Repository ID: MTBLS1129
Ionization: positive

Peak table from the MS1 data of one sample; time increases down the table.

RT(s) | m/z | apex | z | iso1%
207 | 218.974 | 3.8e3 | - | -
207 | 759.192 | 6.1e3 | - | -
207 | 758.997 | 4.5e3 | - | -
207 | 272.936 | 8.3e3 | - | -
207 | 176.552 | 3.7e3 | - | -
207 | 632.666 | 3.7e3 | 3 | 89
207 | 638.349 | 9.7e3 | 3 | 61
208 | 522.805 | 5.0e3 | 2 | 60
208 | 257.979 | 4.2e3 | - | -
208 | 703.648 | 1.1e4 | - | -
208 | 563.518 | 8.9e3 | - | -
208 | 236.999 | 5.2e3 | - | -
208 | 600.703 | 4.5e3 | - | -
208 | 760.659 | 4.0e3 | 2 | 61
208 | 469.944 | 3.6e3 | - | -
208 | 648.939 | 3.1e3 | - | -
208 | 563.119 | 2.3e4 | - | -
208 | 178.035 | 1.6e4 | - | -
208 | 562.916 | 1.4e4 | 1 | 14
208 | 563.527 | 9.3e3 | - | -
208 | 703.894 | 8.7e3 | - | -
208 | 324.169 | 8.5e3 | - | -
208 | 769.441 | 7.7e3 | 2 | 56
208 | 769.189 | 4.9e3 | 2 | 136
208 | 648.544 | 4.8e3 | - | -
208 | 749.875 | 4.2e3 | 2 | 125
208 | 563.723 | 4.0e3 | - | -
208 | 570.708 | 3.6e3 | - | -
208 | 570.910 | 3.4e3 | - | -
208 | 623.341 | 3.2e3 | - | -
209 | 469.439 | 1.4e4 | - | -
209 | 600.308 | 1.2e4 | - | -
209 | 469.264 | 8.8e3 | 2 | 85
209 | 600.503 | 8.4e3 | - | -
209 | 600.102 | 6.8e3 | - | -
209 | 750.129 | 6.5e3 | 2 | 56
209 | 304.247 | 1.1e4 | - | -
209 | 229.142 | 1.6e4 | - | -
209 | 156.041 | 9.7e3 | - | -
209 | 654.857 | 3.8e3 | 2 | 78
210 | 123.040 | 1.3e4 | - | -
210 | 813.757 | 6.0e3 | 3 | 79
210 | 273.951 | 5.0e3 | - | -
210 | 610.826 | 5.0e3 | - | -
210 | 814.436 | 3.8e3 | - | -
210 | 255.010 | 3.6e3 | - | -
210 | 255.942 | 1.3e4 | - | -
210 | 177.953 | 6.4e3 | - | -
210 | 610.574 | 5.4e3 | 2 | 39
210 | 278.027 | 3.6e3 | - | -
210 | 331.209 | 1.1e4 | 1 | 18
211 | 98.986 | 4.8e3 | - | -
211 | 90.526 | 4.1e3 | - | -
211 | 645.841 | 3.8e3 | 2 | 113
211 | 318.876 | 1.2e4 | - | -
211 | 188.920 | 1.2e4 | - | -
211 | 120.079 | 8.2e3 | - | -
211 | 273.955 | 6.3e3 | - | -
211 | 280.094 | 5.9e3 | - | -
211 | 192.939 | 4.2e3 | - | -
211 | 77.037 | 4.0e3 | - | -
211 | 646.096 | 5.9e3 | 2 | 46
211 | 733.592 | 5.3e3 | - | -
211 | 257.975 | 4.7e3 | - | -
211 | 282.903 | 4.1e3 | - | -
212 | 733.786 | 5.5e3 | - | -
212 | 733.986 | 3.8e3 | - | -
212 | 622.921 | 1.1e4 | - | -
212 | 623.124 | 9.4e3 | - | -
212 | 778.402 | 6.4e3 | - | -
212 | 778.654 | 5.8e3 | - | -
212 | 623.524 | 3.9e3 | - | -
212 | 778.148 | 3.4e3 | - | -
212 | 731.840 | 3.3e3 | - | -
212 | 173.928 | 3.3e3 | - | -
212 | 623.324 | 6.4e3 | - | -
212 | 697.712 | 6.1e3 | - | -
212 | 622.727 | 5.8e3 | - | -
212 | 598.179 | 3.8e3 | - | -
212 | 598.032 | 3.6e3 | - | -
212 | 836.844 | 3.3e3 | - | -
213 | 89.070 | 1.7e4 | - | -
213 | 425.242 | 1.7e4 | 1 | 23
213 | 273.112 | 1.5e4 | - | -
213 | 347.298 | 1.3e4 | 1 | 22
213 | 177.157 | 1.1e4 | - | -
213 | 697.538 | 8.1e3 | 3 | 63
213 | 296.130 | 7.7e3 | - | -
213 | 697.702 | 6.3e3 | - | -
213 | 134.570 | 3.9e3 | - | -
213 | 363.273 | 3.7e3 | - | -
213 | 712.049 | 9.5e3 | 3 | 110
213 | 174.184 | 3.3e3 | - | -
213 | 657.339 | 5.8e3 | - | -
213 | 678.372 | 5.7e3 | - | -
213 | 679.177 | 4.8e3 | - | -
214 | 847.962 | 9.2e3 | 2 | 71
214 | 678.574 | 8.9e3 | - | -
214 | 678.774 | 8.7e3 | - | -
214 | 788.610 | 8.3e3 | - | -
214 | 678.978 | 8.2e3 | - | -
214 | 657.350 | 7.3e3 | - | -
214 | 847.714 | 5.4e3 | 2 | 166
214 | 788.400 | 5.4e3 | - | -
214 | 788.811 | 5.0e3 | - | -
214 | 657.517 | 4.1e3 | - | -
214 | 686.367 | 3.6e3 | - | -
214 | 789.007 | 3.1e3 | - | -
214 | 657.172 | 4.6e3 | 2 | 72
214 | 779.401 | 7.7e3 | 3 | 105
214 | 836.448 | 4.1e3 | - | -
214 | 209.201 | 3.5e3 | - | -
215 | 218.974 | 4.1e3 | - | -
215 | 255.945 | 1.4e4 | - | -
215 | 236.999 | 5.5e3 | - | -
216 | 199.188 | 4.7e3 | - | -
216 | 970.424 | 3.2e3 | 1 | 68
216 | 236.168 | 6.0e3 | - | -
216 | 484.300 | 6.0e3 | 1 | 27
216 | 236.164 | 5.9e3 | - | -
217 | 149.060 | 1.7e4 | 1 | 10
217 | 273.951 | 4.8e3 | - | -
217 | 199.128 | 7.3e3 | - | -
217 | 217.104 | 7.2e3 | - | -
217 | 295.048 | 5.1e3 | - | -
217 | 218.977 | 4.3e3 | - | -
218 | 706.015 | 1.5e4 | - | -
218 | 706.419 | 1.1e4 | - | -
218 | 882.518 | 9.2e3 | - | -
218 | 882.266 | 9.0e3 | 2 | 64
218 | 646.569 | 8.4e3 | - | -
218 | 646.824 | 6.6e3 | - | -
218 | 706.624 | 6.3e3 | - | -
218 | 882.024 | 4.2e3 | - | -
218 | 713.602 | 4.1e3 | - | -
218 | 706.219 | 1.5e4 | - | -
218 | 706.613 | 5.8e3 | - | -
218 | 312.154 | 5.2e3 | - | -
218 | 883.018 | 3.9e3 | - | -
218 | 647.080 | 3.8e3 | - | -
218 | 705.822 | 7.1e3 | - | -
218 | 711.618 | 3.5e3 | - | -
219 | 736.396 | 3.4e3 | 2 | 51
219 | 788.683 | 5.5e3 | 2 | 146
219 | 789.434 | 5.4e3 | - | -
219 | 234.206 | 4.9e3 | - | -
219 | 256.954 | 3.4e3 | - | -
220 | 218.148 | 6.1e3 | - | -
220 | 537.800 | 3.1e3 | 2 | 40
220 | 129.979 | 4.4e3 | - | -
220 | 699.864 | 3.7e3 | - | -
221 | 273.951 | 4.4e3 | - | -
221 | 272.933 | 9.1e3 | - | -
221 | 256.958 | 3.2e3 | - | -
222 | 318.004 | 7.3e3 | - | -
222 | 316.007 | 6.9e3 | - | -
222 | 256.954 | 3.7e3 | - | -
222 | 605.807 | 3.5e3 | - | -
223 | 596.328 | 2.3e4 | 2 | 44
223 | 596.077 | 1.8e4 | 2 | 97
223 | 794.431 | 8.0e3 | 3 | 128
223 | 229.142 | 3.2e3 | - | -
223 | 282.903 | 3.9e3 | - | -
223 | 818.779 | 6.7e3 | 3 | 118
223 | 169.045 | 3.6e3 | - | -
223 | 857.465 | 3.4e3 | 3 | 139
224 | 644.725 | 3.2e3 | - | -
224 | 168.025 | 4.2e3 | - | -
225 | 236.999 | 5.4e3 | - | -
225 | 176.553 | 4.2e3 | - | -
225 | 229.139 | 3.2e3 | - | -
225 | 326.085 | 7.7e3 | - | -
226 | 126.991 | 5.4e3 | - | -
226 | 218.974 | 4.1e3 | - | -
226 | 282.903 | 3.4e3 | - | -
226 | 773.162 | 4.4e3 | - | -
226 | 229.142 | 3.4e3 | - | -
226 | 255.013 | 3.2e3 | - | -
227 | 761.912 | 7.5e3 | - | -
227 | 914.099 | 5.9e3 | - | -
227 | 914.291 | 5.9e3 | - | -
227 | 913.885 | 5.2e3 | 1 | 28
227 | 761.754 | 4.5e3 | 2 | 96
227 | 914.494 | 4.1e3 | - | -
227 | 914.085 | 5.6e3 | - | -
227 | 761.743 | 5.0e3 | 3 | 119
227 | 257.979 | 4.3e3 | - | -
227 | 282.907 | 3.5e3 | - | -
228 | 110.009 | 1.7e4 | - | -
228 | 385.146 | 1.2e4 | - | -
228 | 218.977 | 4.0e3 | - | -
228 | 401.110 | 3.4e3 | - | -
228 | 273.955 | 4.3e3 | - | -
228 | 759.567 | 4.1e3 | - | -
228 | 440.261 | 3.6e3 | - | -
229 | 283.106 | 1.5e4 | 1 | 16
229 | 218.151 | 6.5e3 | - | -
229 | 204.174 | 5.6e3 | - | -
229 | 398.761 | 3.7e3 | - | -
229 | 229.139 | 3.3e3 | - | -
